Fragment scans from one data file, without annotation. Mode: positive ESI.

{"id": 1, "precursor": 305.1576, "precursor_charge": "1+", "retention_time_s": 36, "peakList": [[287.1274, 11], [305.1575, 999]]}

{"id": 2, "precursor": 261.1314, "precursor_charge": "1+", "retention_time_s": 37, "peakList": [[261.1312, 999]]}

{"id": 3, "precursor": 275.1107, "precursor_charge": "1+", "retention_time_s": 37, "peakList": [[171.0628, 24], [275.1103, 999]]}

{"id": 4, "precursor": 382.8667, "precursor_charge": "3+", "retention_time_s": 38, "peakList": [[142.9485, 88], [164.9302, 694], [244.8973, 64], [262.9076, 245], [266.8784, 437], [284.8889, 999], [364.8558, 78]]}

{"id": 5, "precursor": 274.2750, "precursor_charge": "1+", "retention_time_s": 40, "peakList": [[274.1721, 38], [274.2741, 999]]}

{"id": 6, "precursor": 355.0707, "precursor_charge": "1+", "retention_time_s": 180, "peakList": [[73.0469, 427], [91.0575, 125], [103.0754, 999], [104.0791, 58], [181.9180, 61], [256.8897, 750], [274.9002, 660], [285.0095, 422], [318.7469, 67], [355.0699, 776]]}

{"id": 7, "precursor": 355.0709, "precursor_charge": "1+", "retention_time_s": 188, "peakList": [[73.0471, 448], [91.0574, 126], [103.0753, 719], [104.0789, 226], [200.8196, 53], [256.8894, 708], [266.9977, 56], [274.9009, 575], [285.0113, 567], [355.0709, 999]]}

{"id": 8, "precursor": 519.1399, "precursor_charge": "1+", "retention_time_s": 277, "peakList": [[73.0470, 80], [149.0446, 260], [167.0552, 158], [239.0934, 65], [281.0512, 178], [299.0617, 999], [344.9767, 184], [359.0298, 82], [402.8099, 83], [415.0372, 214]]}

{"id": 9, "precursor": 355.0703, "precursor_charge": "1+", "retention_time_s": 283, "peakList": [[73.0471, 570], [91.0572, 105], [103.0755, 999], [104.0786, 144], [256.8897, 556], [274.8998, 529], [283.1108, 73], [285.0111, 505], [355.0692, 794]]}

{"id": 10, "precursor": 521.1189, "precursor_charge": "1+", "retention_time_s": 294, "peakList": [[149.0448, 93], [223.0638, 999], [225.0431, 203], [281.0515, 248], [299.0620, 976], [415.0346, 120]]}

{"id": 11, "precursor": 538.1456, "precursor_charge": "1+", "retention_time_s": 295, "peakList": [[223.0637, 999], [225.0425, 69], [281.0516, 205], [297.0824, 54], [299.0619, 905], [415.0331, 45], [433.8701, 42], [470.4348, 47]]}

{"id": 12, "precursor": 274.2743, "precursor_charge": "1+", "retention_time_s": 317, "peakList": [[57.1135, 10], [91.3745, 17], [106.2649, 10], [274.2742, 999]]}

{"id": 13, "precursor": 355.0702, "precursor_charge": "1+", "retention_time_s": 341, "peakList": [[73.0470, 438], [91.0575, 227], [103.0755, 999], [104.0789, 249], [238.8792, 55], [256.8906, 519], [272.1676, 61], [274.9006, 616], [285.0097, 441], [355.0697, 581]]}

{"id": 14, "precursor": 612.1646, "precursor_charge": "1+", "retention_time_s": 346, "peakList": [[223.0639, 465], [225.0428, 67], [281.0504, 247], [297.0827, 246], [299.0621, 999], [355.0701, 613]]}

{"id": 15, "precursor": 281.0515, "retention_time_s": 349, "peakList": [[64.9910, 79], [71.9947, 81], [84.9717, 86], [150.0266, 113], [245.8257, 86], [281.0509, 999]]}

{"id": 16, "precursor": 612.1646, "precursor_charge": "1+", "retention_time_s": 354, "peakList": [[223.0636, 431], [281.0509, 296], [285.0078, 44], [297.0816, 311], [299.0623, 989], [355.0699, 999], [373.0869, 50]]}

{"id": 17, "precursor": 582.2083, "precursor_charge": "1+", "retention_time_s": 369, "peakList": [[237.0793, 999], [311.0973, 79]]}

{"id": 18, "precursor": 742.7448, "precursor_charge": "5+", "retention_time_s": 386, "peakList": [[510.7691, 253], [528.7795, 602], [546.7891, 999], [610.7131, 67], [626.7538, 101], [644.7673, 321], [660.5195, 66], [1452.3297, 76], [2873.3931, 85], [3213.3896, 93]]}

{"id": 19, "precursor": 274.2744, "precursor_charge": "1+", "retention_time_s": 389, "peakList": [[119.0674, 10], [149.1192, 9], [232.8797, 10], [274.2741, 999]]}

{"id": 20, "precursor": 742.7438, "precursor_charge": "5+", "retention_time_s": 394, "peakList": [[255.6472, 42], [265.3490, 47], [336.5401, 49], [510.7664, 175], [528.7770, 443], [546.7877, 999], [644.7682, 209], [1075.8951, 74]]}

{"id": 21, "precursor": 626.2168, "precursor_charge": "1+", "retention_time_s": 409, "peakList": [[149.0454, 65], [223.0633, 342], [225.0448, 45], [281.0504, 282], [297.0829, 131], [299.0620, 999], [355.0702, 229], [359.0265, 123], [369.1209, 50], [429.0866, 144]]}

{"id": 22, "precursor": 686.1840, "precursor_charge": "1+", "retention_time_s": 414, "peakList": [[223.0637, 464], [225.0437, 49], [281.0517, 125], [285.0099, 95], [297.0821, 176], [299.0620, 494], [355.0699, 999], [371.1013, 122], [429.0899, 167]]}

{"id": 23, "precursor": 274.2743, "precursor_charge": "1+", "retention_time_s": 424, "peakList": [[274.2741, 999]]}

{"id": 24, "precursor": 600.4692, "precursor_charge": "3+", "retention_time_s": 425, "peakList": [[133.0856, 241], [177.1120, 106], [267.0304, 53], [306.8665, 49], [386.8392, 310], [396.0935, 52], [404.8478, 999], [415.2546, 456], [1151.0142, 82], [1470.7579, 69]]}

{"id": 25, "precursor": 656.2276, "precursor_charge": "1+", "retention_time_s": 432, "peakList": [[237.0793, 999], [311.0980, 69]]}

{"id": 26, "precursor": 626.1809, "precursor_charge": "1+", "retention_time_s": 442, "peakList": [[237.0792, 999], [311.0980, 40]]}

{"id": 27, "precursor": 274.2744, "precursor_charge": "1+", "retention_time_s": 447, "peakList": [[79.0151, 7], [274.2741, 999]]}

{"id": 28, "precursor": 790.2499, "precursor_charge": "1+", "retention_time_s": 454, "peakList": [[73.0471, 179], [237.0791, 456], [281.0523, 108], [285.0096, 195], [299.0616, 415], [341.0171, 109], [355.0703, 999], [359.0291, 457], [371.1018, 169], [429.0891, 274]]}

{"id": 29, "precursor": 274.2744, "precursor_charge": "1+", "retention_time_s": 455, "peakList": [[77.9401, 8], [274.2741, 999]]}

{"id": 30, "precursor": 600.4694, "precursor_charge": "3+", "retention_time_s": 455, "peakList": [[133.0854, 117], [164.9307, 56], [177.1124, 89], [255.2200, 53], [386.8399, 288], [404.8477, 999], [415.2546, 324], [864.2704, 67], [1079.7585, 62], [1187.7883, 63]]}

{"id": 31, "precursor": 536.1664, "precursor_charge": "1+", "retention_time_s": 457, "peakList": [[73.0468, 74], [149.0450, 211], [167.0555, 115], [239.0951, 79], [281.0508, 280], [299.0618, 999], [344.9773, 91], [359.0289, 114], [415.0368, 285], [503.1085, 68]]}

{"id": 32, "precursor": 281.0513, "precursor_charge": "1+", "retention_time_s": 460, "peakList": [[88.7166, 35], [98.6263, 32], [111.1707, 36], [145.2081, 36], [148.2127, 34], [154.5876, 33], [159.4983, 38], [206.5124, 39], [265.0211, 44], [281.0510, 999]]}

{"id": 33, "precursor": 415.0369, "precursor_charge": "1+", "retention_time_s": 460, "peakList": [[73.0469, 132], [119.0856, 999], [256.8899, 52], [344.9756, 222], [415.0369, 276]]}

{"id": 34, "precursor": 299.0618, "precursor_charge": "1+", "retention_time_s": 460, "peakList": [[51.0234, 50], [91.0082, 56], [281.0512, 266], [299.0624, 999]]}

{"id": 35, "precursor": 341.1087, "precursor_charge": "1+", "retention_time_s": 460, "peakList": [[73.0471, 225], [75.9421, 46], [81.9953, 40], [118.9305, 44], [221.1453, 51], [254.8634, 56], [281.0514, 113], [299.0623, 999], [324.9861, 61]]}

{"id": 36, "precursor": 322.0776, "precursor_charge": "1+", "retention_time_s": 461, "peakList": [[281.0512, 265], [299.0620, 999]]}

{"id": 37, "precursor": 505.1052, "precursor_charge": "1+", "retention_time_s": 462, "peakList": [[73.0471, 149], [149.0451, 395], [167.0554, 439], [281.0499, 145], [299.0634, 769], [300.0636, 213], [301.0602, 999], [346.9759, 149], [406.8117, 980], [417.0348, 649]]}

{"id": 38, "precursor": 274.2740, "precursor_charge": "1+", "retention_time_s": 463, "peakList": [[70.0650, 8], [94.9476, 9], [106.9185, 8], [156.8670, 9], [274.2741, 999]]}

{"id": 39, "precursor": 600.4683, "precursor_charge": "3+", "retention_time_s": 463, "peakList": [[133.0856, 106], [177.1120, 116], [386.8383, 326], [404.8472, 999], [415.2551, 505], [484.8118, 59], [502.8267, 83], [554.0397, 60], [600.4681, 60], [1132.2009, 67]]}

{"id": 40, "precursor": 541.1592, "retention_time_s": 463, "peakList": [[88.1122, 227], [256.2638, 662], [283.0482, 189], [300.0620, 270], [301.0599, 961], [302.0595, 999], [303.0580, 557], [304.0580, 277], [311.2952, 597], [420.0334, 642]]}

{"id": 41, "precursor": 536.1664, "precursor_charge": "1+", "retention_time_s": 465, "peakList": [[149.0450, 200], [167.0555, 128], [223.0636, 67], [239.0950, 73], [281.0510, 244], [299.0618, 999], [344.9768, 87], [359.0284, 119], [415.0367, 316], [503.1078, 92]]}

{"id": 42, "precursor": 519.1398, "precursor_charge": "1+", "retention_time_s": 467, "peakList": [[149.0444, 235], [180.9037, 436], [257.9350, 216], [281.0501, 226], [299.0623, 999], [300.8615, 271], [372.8106, 228], [384.7943, 231], [402.8094, 357], [469.0036, 223]]}

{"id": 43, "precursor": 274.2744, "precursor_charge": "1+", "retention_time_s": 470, "peakList": [[163.9263, 10], [274.2741, 999]]}

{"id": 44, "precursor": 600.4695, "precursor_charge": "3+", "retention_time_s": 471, "peakList": [[133.0856, 223], [177.1117, 71], [386.8376, 311], [404.8474, 999], [415.2526, 392], [552.1365, 47], [709.1781, 55], [710.2310, 49], [935.8820, 57], [1490.8744, 54]]}

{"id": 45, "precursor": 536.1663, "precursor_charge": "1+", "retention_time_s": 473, "peakList": [[143.0250, 48], [149.0452, 172], [223.0627, 76], [239.0961, 76], [281.0514, 242], [299.0613, 999], [344.9747, 90], [359.0274, 81], [415.0361, 345], [439.5316, 49]]}

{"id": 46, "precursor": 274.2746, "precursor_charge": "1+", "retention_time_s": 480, "peakList": [[76.9493, 7], [274.2740, 999]]}

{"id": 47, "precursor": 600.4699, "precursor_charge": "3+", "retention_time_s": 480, "peakList": [[133.0856, 229], [386.8367, 388], [404.8475, 999], [415.2544, 538], [463.0279, 68], [484.8023, 83], [1028.7101, 70], [1106.6885, 78], [1189.9622, 103], [1387.0189, 78]]}

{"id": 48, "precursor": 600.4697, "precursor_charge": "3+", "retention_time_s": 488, "peakList": [[133.0856, 246], [177.1128, 50], [284.8892, 50], [386.8375, 303], [404.8477, 999], [415.2552, 297], [502.8242, 60], [600.4697, 180], [774.4532, 52], [1225.1224, 53]]}

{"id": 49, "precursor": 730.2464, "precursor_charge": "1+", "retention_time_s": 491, "peakList": [[237.0795, 999]]}

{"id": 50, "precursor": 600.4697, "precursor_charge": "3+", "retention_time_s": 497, "peakList": [[133.0857, 220], [177.1122, 81], [284.8894, 68], [362.7133, 46], [382.8652, 73], [386.8365, 319], [404.8477, 999], [415.2533, 374], [502.8174, 61], [848.1434, 54]]}

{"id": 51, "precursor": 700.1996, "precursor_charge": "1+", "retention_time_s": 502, "peakList": [[237.0792, 999], [429.0901, 72]]}

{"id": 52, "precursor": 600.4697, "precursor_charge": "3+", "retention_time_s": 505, "peakList": [[133.0856, 210], [177.1121, 49], [386.8379, 336], [404.8473, 999], [415.2560, 455], [553.4071, 45], [559.5573, 47], [600.4776, 50], [954.0458, 54], [1002.0982, 65]]}

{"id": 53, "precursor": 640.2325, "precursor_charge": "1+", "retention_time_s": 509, "peakList": [[237.0793, 999], [283.2636, 85]]}

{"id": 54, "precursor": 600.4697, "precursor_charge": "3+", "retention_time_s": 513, "peakList": [[133.0857, 193], [177.1114, 75], [284.8889, 68], [386.8369, 337], [404.8481, 999], [415.2538, 375], [557.5292, 42], [600.4741, 60]]}

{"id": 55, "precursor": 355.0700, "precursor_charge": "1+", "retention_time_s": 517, "peakList": [[59.0495, 37], [73.0470, 610], [91.0576, 258], [103.0754, 433], [104.0788, 60], [256.8900, 240], [266.9981, 55], [274.9006, 150], [285.0098, 764], [355.0703, 999]]}

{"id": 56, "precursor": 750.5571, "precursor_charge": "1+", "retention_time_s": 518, "peakList": [[59.9305, 52], [88.1122, 999], [146.8499, 50], [243.2297, 56], [325.8527, 60]]}

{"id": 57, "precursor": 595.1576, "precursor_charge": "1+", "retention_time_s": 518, "peakList": [[65.0065, 153], [79.9968, 170], [88.9681, 169], [170.0739, 166], [185.1206, 170], [368.8159, 203], [398.8319, 999], [505.0237, 216], [518.7553, 257]]}

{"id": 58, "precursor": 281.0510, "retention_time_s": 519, "peakList": [[162.9097, 26], [204.7618, 23], [221.0844, 240], [239.0953, 571], [265.0199, 87], [281.0511, 999]]}

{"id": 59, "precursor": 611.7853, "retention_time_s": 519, "peakList": [[73.0468, 278], [149.0451, 127], [221.0844, 236], [239.0949, 271], [285.0097, 167], [299.0617, 219], [300.0623, 145], [355.0699, 982], [356.0705, 999], [357.0679, 816]]}

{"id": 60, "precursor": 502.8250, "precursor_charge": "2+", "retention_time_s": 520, "peakList": [[88.1125, 65], [164.9300, 259], [266.8783, 182], [284.8890, 725], [306.8692, 136], [368.8269, 268], [386.8375, 999], [404.8479, 856]]}

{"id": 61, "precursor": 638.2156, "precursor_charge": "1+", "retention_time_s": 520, "peakList": [[83.9547, 999], [148.1895, 923], [202.9473, 894], [224.8602, 961]]}

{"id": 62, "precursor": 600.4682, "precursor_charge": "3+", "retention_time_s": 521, "peakList": [[133.0855, 227], [177.1126, 69], [386.8345, 356], [404.8476, 999], [415.2532, 393], [484.8041, 66], [600.4733, 74], [655.7907, 57], [1381.2870, 57], [1638.9773, 62]]}

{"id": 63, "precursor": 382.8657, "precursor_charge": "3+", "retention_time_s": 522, "peakList": [[142.9482, 87], [164.9301, 678], [244.8962, 75], [262.9067, 190], [266.8783, 457], [284.8889, 999], [346.8450, 40], [364.8549, 54]]}

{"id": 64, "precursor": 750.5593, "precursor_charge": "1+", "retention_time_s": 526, "peakList": [[88.1122, 999]]}

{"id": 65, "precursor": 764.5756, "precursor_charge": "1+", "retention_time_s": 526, "peakList": [[102.1278, 999], [278.1360, 48], [326.9557, 45]]}

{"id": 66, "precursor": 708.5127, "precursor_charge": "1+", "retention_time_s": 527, "peakList": [[236.0983, 96], [495.2649, 609], [551.3277, 999], [607.3923, 699], [663.4476, 397]]}

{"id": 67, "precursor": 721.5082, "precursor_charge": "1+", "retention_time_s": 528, "peakList": [[59.0607, 999], [85.9236, 55], [120.9313, 47], [181.7767, 53], [262.8918, 51], [297.0851, 44], [314.3385, 47]]}

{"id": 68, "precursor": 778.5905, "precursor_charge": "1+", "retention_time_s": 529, "peakList": [[116.1435, 999]]}

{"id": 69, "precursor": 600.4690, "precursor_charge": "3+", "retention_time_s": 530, "peakList": [[133.0855, 227], [177.1120, 100], [284.8890, 42], [386.8372, 278], [404.8474, 999], [415.2511, 351], [571.2704, 46], [600.4741, 73], [720.0956, 46], [1452.2067, 57]]}

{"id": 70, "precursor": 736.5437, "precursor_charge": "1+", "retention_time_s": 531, "peakList": [[74.0966, 999], [497.0714, 48], [522.7587, 202], [540.7728, 148], [551.3285, 81], [568.4984, 40]]}

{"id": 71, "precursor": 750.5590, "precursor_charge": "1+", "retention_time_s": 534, "peakList": [[88.1122, 999]]}

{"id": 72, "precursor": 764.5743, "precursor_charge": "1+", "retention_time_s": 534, "peakList": [[102.1279, 999]]}

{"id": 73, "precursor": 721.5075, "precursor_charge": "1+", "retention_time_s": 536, "peakList": [[59.0608, 999]]}

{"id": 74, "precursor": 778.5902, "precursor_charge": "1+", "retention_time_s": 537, "peakList": [[116.1435, 999]]}

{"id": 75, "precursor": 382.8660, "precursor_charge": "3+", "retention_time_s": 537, "peakList": [[142.9480, 84], [164.9301, 652], [244.8963, 70], [262.9069, 161], [266.8784, 423], [284.8889, 999], [327.0786, 55], [364.8565, 50]]}

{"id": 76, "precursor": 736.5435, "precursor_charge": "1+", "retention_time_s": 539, "peakList": [[74.0966, 999], [522.7612, 42], [540.7700, 120], [607.3890, 54]]}

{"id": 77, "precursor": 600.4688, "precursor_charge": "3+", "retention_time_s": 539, "peakList": [[133.0856, 214], [164.9299, 42], [177.1127, 76], [284.8880, 59], [386.8376, 365], [404.8478, 999], [415.2548, 391], [600.4728, 49], [942.3157, 47], [1466.0140, 49]]}

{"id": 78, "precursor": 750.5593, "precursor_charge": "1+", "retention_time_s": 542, "peakList": [[88.1122, 999]]}

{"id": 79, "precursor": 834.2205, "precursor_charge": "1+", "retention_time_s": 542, "peakList": [[58.9024, 468], [73.0468, 533], [146.1776, 496], [149.0448, 821], [167.0553, 600], [239.0951, 812], [523.5684, 514], [534.9709, 999]]}

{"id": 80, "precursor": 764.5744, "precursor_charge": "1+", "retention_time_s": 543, "peakList": [[102.1279, 999]]}

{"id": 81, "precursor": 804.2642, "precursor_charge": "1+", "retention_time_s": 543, "peakList": [[237.0793, 999]]}

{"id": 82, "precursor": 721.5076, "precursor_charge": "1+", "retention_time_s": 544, "peakList": [[59.0607, 999]]}

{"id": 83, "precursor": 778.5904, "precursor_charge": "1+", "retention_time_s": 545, "peakList": [[116.1434, 999]]}

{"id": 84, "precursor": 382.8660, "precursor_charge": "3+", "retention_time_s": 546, "peakList": [[142.9481, 95], [164.9300, 650], [244.8962, 61], [262.9071, 176], [266.8784, 428], [284.8888, 999], [346.8448, 41], [364.8560, 51]]}

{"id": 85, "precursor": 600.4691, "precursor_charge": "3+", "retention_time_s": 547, "peakList": [[133.0855, 215], [177.1116, 150], [386.8379, 231], [404.8465, 999], [415.2542, 340], [591.1777, 42], [600.4684, 49]]}

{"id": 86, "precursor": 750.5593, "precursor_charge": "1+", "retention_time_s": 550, "peakList": [[88.1122, 999]]}

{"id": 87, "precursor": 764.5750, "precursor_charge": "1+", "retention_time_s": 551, "peakList": [[102.1278, 999]]}

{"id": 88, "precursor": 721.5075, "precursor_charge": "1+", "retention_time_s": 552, "peakList": [[59.0608, 999], [321.2361, 42], [374.1715, 43], [455.2898, 41]]}

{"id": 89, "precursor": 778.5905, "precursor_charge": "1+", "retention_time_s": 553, "peakList": [[116.1435, 999]]}

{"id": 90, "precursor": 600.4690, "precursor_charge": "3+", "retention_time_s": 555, "peakList": [[133.0854, 185], [177.1120, 101], [284.8897, 87], [386.8369, 318], [404.8470, 999], [415.2541, 416], [600.4687, 59], [613.0567, 50], [1423.3374, 62], [1460.9795, 55]]}

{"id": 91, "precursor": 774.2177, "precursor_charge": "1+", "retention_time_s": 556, "peakList": [[237.0793, 999], [281.0504, 44]]}

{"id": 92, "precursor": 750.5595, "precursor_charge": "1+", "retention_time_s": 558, "peakList": [[88.1121, 999]]}

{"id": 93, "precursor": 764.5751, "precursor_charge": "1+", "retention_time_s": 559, "peakList": [[102.1278, 999]]}

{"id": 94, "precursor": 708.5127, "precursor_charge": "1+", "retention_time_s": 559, "peakList": [[173.8122, 74], [286.2338, 96], [314.3004, 73], [481.1320, 81], [495.2627, 365], [551.3298, 999], [607.3918, 594], [663.4492, 505]]}

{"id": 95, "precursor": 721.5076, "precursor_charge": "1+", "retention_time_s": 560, "peakList": [[59.0607, 999], [65.0251, 55], [67.9076, 55], [97.0406, 61], [448.1516, 65], [603.2694, 66]]}

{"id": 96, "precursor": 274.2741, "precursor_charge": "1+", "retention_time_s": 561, "peakList": [[51.0149, 7], [56.0573, 6], [91.3748, 19], [274.2741, 999]]}

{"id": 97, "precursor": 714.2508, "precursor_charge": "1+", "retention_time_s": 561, "peakList": [[237.0792, 999]]}

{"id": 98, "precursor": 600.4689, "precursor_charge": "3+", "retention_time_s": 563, "peakList": [[133.0855, 218], [177.1115, 157], [284.8894, 77], [386.8367, 355], [404.8477, 999], [415.2543, 382], [600.4733, 129], [685.9478, 43], [931.7075, 41]]}

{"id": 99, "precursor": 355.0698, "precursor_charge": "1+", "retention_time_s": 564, "peakList": [[73.0470, 734], [91.0575, 263], [103.0754, 302], [104.0788, 88], [256.8896, 131], [266.9994, 119], [268.9772, 43], [274.9004, 152], [285.0094, 789], [355.0699, 999]]}

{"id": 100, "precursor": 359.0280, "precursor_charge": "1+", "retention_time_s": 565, "peakList": [[73.0468, 100], [91.0575, 34], [177.0881, 380], [207.0990, 444], [324.9843, 35], [341.0183, 271], [344.9742, 28], [359.0284, 999]]}

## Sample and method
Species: Homo sapiens
Mass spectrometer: Thermo Q Exactive Orbitrap
Material: LNCaP AI cells
Extract: butanol-methanol (1:1)
Method: positive polarity, reversed-phase C18
Run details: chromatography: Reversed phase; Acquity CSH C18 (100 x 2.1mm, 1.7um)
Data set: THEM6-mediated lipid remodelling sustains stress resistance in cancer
